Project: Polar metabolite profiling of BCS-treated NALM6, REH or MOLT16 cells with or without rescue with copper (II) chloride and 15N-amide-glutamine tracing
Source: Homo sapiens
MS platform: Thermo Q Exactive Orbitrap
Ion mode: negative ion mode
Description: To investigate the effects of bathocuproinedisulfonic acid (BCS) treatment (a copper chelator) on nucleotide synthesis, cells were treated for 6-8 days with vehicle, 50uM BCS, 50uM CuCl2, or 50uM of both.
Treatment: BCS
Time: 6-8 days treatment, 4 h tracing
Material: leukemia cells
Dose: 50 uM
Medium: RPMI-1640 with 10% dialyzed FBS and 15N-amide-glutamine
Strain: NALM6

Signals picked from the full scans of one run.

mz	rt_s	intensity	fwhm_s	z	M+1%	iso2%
148.989	194	1.3e5	33	-	-	-
137.026	194	1.1e5	31	-	-	-
173.010	196	1.4e5	13	-	-	-
71.014	197	3.0e5	35	-	-	-
140.001	197	1.4e5	13	-	-	-
159.068	197	1.3e5	10	-	-	-
458.876	197	1.2e5	16	-	-	-
135.004	197	1.1e5	15	-	-	-
396.999	199	1.6e6	29	1	15	-
378.989	199	1.1e6	28	1	19	4
186.005	199	5.6e5	19	-	-	-
392.986	199	2.8e5	32	-	-	-
179.001	199	2.3e5	12	-	-	-
204.977	199	1.9e5	21	-	-	-
128.999	199	1.9e5	37	-	-	-
491.885	199	1.8e5	23	-	-	-
257.031	199	1.7e5	11	-	-	-
167.000	199	1.1e5	18	-	-	-
458.944	199	1.1e5	12	-	-	-
89.025	200	1.0e6	19	-	-	-
117.021	200	9.3e5	19	-	-	-
290.980	200	8.5e5	31	1	19	-
87.045	200	2.4e5	22	-	-	-
212.975	200	1.4e5	10	-	-	-
135.032	201	9.8e5	29	-	-	-
161.011	201	6.5e5	15	-	-	-
321.966	201	3.1e5	15	-	-	-
178.985	201	2.2e5	24	-	-	-
133.996	201	1.3e5	50	-	-	-
82.041	201	1.1e5	7	-	-	-
320.973	203	4.4e5	22	-	-	-
152.000	203	4.2e5	21	-	-	-
92.026	203	1.5e5	55	-	-	-
454.969	204	3.1e5	3	-	-	-
154.971	204	1.4e5	6	-	-	-
111.010	206	1.2e6	28	-	-	-
154.016	206	3.3e5	31	-	-	-
462.901	206	2.1e5	14	-	-	-
368.975	206	1.9e5	14	-	-	-
413.960	206	1.8e5	25	-	-	-
177.998	206	1.4e5	22	-	-	-
584.909	206	1.1e5	13	-	-	-
151.965	207	1.2e6	47	-	-	-
150.987	207	1.0e6	39	-	-	-
175.026	207	8.9e5	50	-	-	-
168.967	207	5.9e5	38	-	-	-
426.705	207	2.8e5	8	-	-	-
414.920	207	2.0e5	33	-	-	-
143.968	207	1.8e5	12	-	-	-
168.068	207	1.8e5	10	-	-	-
184.897	207	1.6e5	7	-	-	-
153.976	207	1.6e5	7	-	-	-
256.047	207	1.1e5	31	-	-	-
454.969	208	2.9e5	3	-	-	-
94.996	209	3.8e5	13	-	-	-
154.971	209	1.7e5	6	-	-	-
397.964	209	1.1e5	3	-	-	-
430.928	210	1.1e6	16	-	-	-
260.923	210	7.8e5	38	-	-	-
427.171	210	4.0e5	10	1	16	-
184.953	210	3.3e5	10	-	-	-
367.981	210	2.1e5	16	-	-	-
184.980	210	2.1e5	10	-	-	-
426.711	210	2.1e5	13	-	-	-
125.999	210	1.9e5	12	-	-	-
179.057	210	1.8e5	40	-	-	-
211.073	210	1.7e5	18	-	-	-
137.980	210	1.4e5	6	-	-	-
269.031	210	1.3e5	4	-	-	-
127.965	210	1.1e5	6	-	-	-
414.938	211	1.3e5	16	-	-	-
152.973	212	2.0e6	34	-	-	-
552.937	212	3.6e5	15	-	-	-
448.920	212	3.3e5	25	1	26	-
106.997	212	2.6e5	12	-	-	-
185.029	212	2.3e5	7	-	-	-
199.949	212	2.1e5	16	-	-	-
143.960	212	1.5e5	12	-	-	-
124.053	212	1.4e5	26	-	-	-
426.890	212	1.4e5	12	-	-	-
82.041	212	1.3e5	6	-	-	-
153.961	212	1.3e5	10	-	-	-
426.697	213	2.5e5	9	-	-	-
167.990	213	1.1e6	48	-	-	-
214.973	213	5.3e5	25	-	-	-
127.005	213	4.1e5	22	-	-	-
153.990	213	3.1e5	10	-	-	-
187.966	213	1.2e5	7	-	-	-
404.930	213	1.2e5	19	-	-	-
854.882	215	2.1e6	13	1	33	35
366.979	215	1.9e6	25	-	-	-
340.954	215	1.4e6	12	-	-	-
73.030	215	1.0e6	16	-	-	-
150.991	215	1.0e6	91	1	12	43
198.978	215	7.9e5	26	-	-	-
426.914	215	7.2e5	17	-	-	-
83.014	215	4.3e5	15	-	-	-
152.984	215	4.0e5	12	-	-	-
886.855	215	3.8e5	19	-	-	-
876.865	215	2.6e5	16	-	-	-
127.969	215	2.5e5	15	-	-	-
282.008	215	2.3e5	6	-	-	-
108.996	215	2.1e5	4	-	-	-
426.993	215	2.0e5	8	-	-	-
295.964	215	2.0e5	13	-	-	-
154.971	215	1.9e5	7	-	-	-
113.026	215	1.6e5	9	-	-	-
92.026	215	1.4e5	9	-	-	-
364.991	215	1.4e5	7	-	-	-
425.995	215	1.2e5	9	-	-	-
267.032	216	1.2e5	9	-	-	-
367.971	216	1.2e6	26	-	-	-
426.907	216	1.2e6	23	-	-	-
136.996	216	8.0e5	87	-	-	-
87.009	216	6.7e5	22	-	-	-
268.047	216	5.7e5	14	-	-	-
115.005	216	5.7e5	16	-	-	-
426.899	216	4.4e5	13	-	-	-
216.934	216	3.9e5	31	-	-	-
120.011	216	3.2e5	55	-	-	-
165.994	216	2.6e5	80	-	-	-
152.940	216	2.1e5	15	-	-	-
426.985	216	2.0e5	16	-	-	-
187.949	216	1.9e5	15	-	-	-
127.978	216	1.6e5	16	-	-	-
154.913	216	1.4e5	6	-	-	-
137.009	216	1.4e5	9	-	-	-
190.971	218	7.4e5	23	-	-	-
85.030	218	3.4e5	37	-	-	-
185.030	218	2.5e5	9	-	-	-
140.991	218	2.4e5	9	-	-	-
139.983	218	1.8e5	10	-	-	-
323.983	218	1.4e5	13	-	-	-
212.966	219	1.1e6	23	-	-	-
94.996	219	6.0e5	9	-	-	-
366.989	219	3.8e5	11	-	-	-
81.988	219	1.2e5	13	-	-	-
152.940	220	2.7e5	7	-	-	-
109.989	220	2.3e5	19	-	-	-
291.957	222	2.0e6	26	-	-	-
155.994	222	1.6e6	6	-	-	-
128.966	222	1.3e6	20	-	-	-
153.008	222	1.1e6	29	-	-	-
257.874	222	8.7e5	6	-	-	-
153.990	222	7.0e5	6	-	-	-
426.706	222	4.7e5	4	-	-	-
186.966	222	3.5e5	6	-	-	-
108.977	222	3.2e5	22	-	-	-
260.969	222	3.0e5	6	-	-	-
335.947	222	2.9e5	8	-	-	-
108.996	222	2.8e5	6	-	-	-
82.030	222	2.0e5	10	-	-	-
341.957	222	2.0e5	13	-	-	-
277.984	222	1.5e5	4	-	-	-
520.964	223	1.3e6	3	-	-	-
322.980	223	5.2e5	17	-	-	-
427.173	223	4.1e5	6	-	-	-
277.990	223	2.9e5	4	-	-	-
395.177	223	9.3e5	3	-	-	-
192.031	223	6.6e5	20	-	-	-
155.964	223	6.0e5	22	-	-	-
167.960	223	3.2e5	16	-	-	-
529.964	223	2.3e5	5	-	-	-
290.957	225	4.0e5	8	-	-	-
94.996	225	1.3e6	7	-	-	-
275.987	225	4.1e5	6	-	-	-
144.960	225	4.0e5	23	-	-	-
230.996	225	3.3e5	6	-	-	-
257.936	225	2.5e5	3	-	-	-
259.095	225	2.4e5	7	-	-	-
275.013	225	2.2e5	6	-	-	-
308.960	226	3.4e5	9	-	-	-
183.001	226	1.6e6	17	-	-	-
114.970	226	1.5e6	39	-	-	-
127.973	226	8.2e5	32	-	-	-
165.994	226	4.4e5	6	-	-	-
293.953	226	3.7e5	16	-	-	-
247.978	226	2.5e5	9	-	-	-
395.169	228	1.8e6	4	-	-	-
258.090	228	1.8e6	9	-	-	-
381.970	228	1.8e6	3	-	-	-
321.985	228	1.5e6	4	-	-	-
618.956	228	1.1e6	3	-	-	-
141.957	228	8.7e5	22	-	-	-
258.024	228	4.3e5	7	-	-	-
310.977	228	3.5e5	6	-	-	-
307.127	228	3.2e5	9	-	-	-
394.756	229	1.8e6	4	-	-	-
430.929	229	8.0e5	8	-	-	-
291.950	229	4.2e5	13	-	-	-
426.701	229	4.1e5	6	-	-	-
141.021	229	5.1e5	35	-	-	-
230.963	229	5.0e5	12	-	-	-
305.979	229	3.4e5	6	-	-	-
153.990	231	1.2e6	6	-	-	-
89.025	231	5.3e5	7	-	-	-
152.940	231	5.2e5	7	-	-	-
261.990	232	4.8e5	8	-	-	-
257.960	232	1.4e6	3	-	-	-
92.014	232	9.5e5	12	-	-	-
